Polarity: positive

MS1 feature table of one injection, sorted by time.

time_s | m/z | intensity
945 | 657.596 | 2.6e1
945 | 430.897 | 1.9e1
946 | 676.662 | 5.6e1
946 | 498.487 | 5.4e1
946 | 678.654 | 5.0e1
946 | 626.535 | 3.2e1
946 | 468.448 | 2.8e1
946 | 570.467 | 2.3e1
946 | 529.540 | 1.5e1
946 | 685.401 | 1.2e1
946 | 660.620 | 6.1e1
946 | 593.572 | 5.9e1
946 | 614.537 | 5.8e1
946 | 680.677 | 4.3e1
946 | 549.500 | 4.2e1
946 | 113.008 | 3.5e1
946 | 521.467 | 3.0e1
946 | 559.485 | 2.4e1
946 | 748.722 | 1.9e1
946 | 449.345 | 9.0e0
947 | 157.081 | 6.3e1
947 | 535.486 | 4.1e1
947 | 617.563 | 3.9e1
947 | 547.484 | 2.6e1
947 | 470.453 | 2.4e1
947 | 712.643 | 2.2e1
947 | 162.904 | 1.9e1
947 | 566.868 | 1.6e1
947 | 542.549 | 4.2e1
947 | 482.463 | 4.2e1
947 | 631.587 | 3.6e1
947 | 603.557 | 3.4e1
947 | 103.952 | 2.3e1
947 | 466.415 | 2.0e1
947 | 101.503 | 1.9e1
947 | 101.008 | 1.7e1
948 | 686.638 | 5.1e1
948 | 635.611 | 5.1e1
948 | 600.533 | 5.0e1
948 | 609.598 | 4.5e1
948 | 511.500 | 3.7e1
948 | 528.522 | 3.6e1
948 | 514.508 | 3.4e1
948 | 639.651 | 2.6e1
948 | 533.464 | 2.5e1
948 | 265.957 | 2.2e1
948 | 726.665 | 2.1e1
948 | 496.466 | 5.5e1
948 | 605.579 | 5.1e1
948 | 563.511 | 4.5e1
948 | 690.669 | 4.4e1
948 | 544.476 | 4.1e1
948 | 541.542 | 3.8e1
948 | 570.570 | 3.5e1
948 | 430.907 | 2.0e1
948 | 165.985 | 1.8e1
948 | 442.423 | 1.5e1
949 | 157.077 | 6.6e1
949 | 660.616 | 6.1e1
949 | 676.654 | 5.8e1
949 | 586.518 | 4.5e1
949 | 506.453 | 4.1e1
949 | 558.487 | 3.8e1
949 | 485.329 | 3.1e1
949 | 684.636 | 3.1e1
949 | 637.626 | 5.3e1
949 | 659.616 | 2.9e1
949 | 615.552 | 2.7e1
949 | 720.693 | 2.3e1
949 | 493.441 | 1.7e1
950 | 577.534 | 5.8e1
950 | 645.593 | 3.9e1
950 | 703.677 | 2.2e1
950 | 141.954 | 2.0e1
950 | 497.484 | 2.0e1
950 | 142.986 | 1.9e1
950 | 144.977 | 6.6e1
950 | 619.577 | 5.2e1
950 | 678.643 | 4.8e1
950 | 617.568 | 4.1e1
950 | 482.446 | 4.1e1
950 | 640.664 | 2.3e1
950 | 102.088 | 1.3e1
951 | 593.563 | 5.5e1
951 | 603.544 | 4.7e1
951 | 464.408 | 1.3e1
951 | 112.107 | 8.1e0
951 | 600.522 | 5.0e1
951 | 226.943 | 4.9e1
951 | 688.647 | 4.7e1
951 | 672.626 | 4.6e1
951 | 675.633 | 3.6e1
951 | 100.011 | 2.0e1
951 | 748.747 | 1.9e1
951 | 571.459 | 1.5e1
951 | 101.505 | 1.3e1
951 | 681.563 | 1.1e1
952 | 642.561 | 4.5e1
952 | 728.676 | 2.9e1
952 | 499.484 | 2.1e1
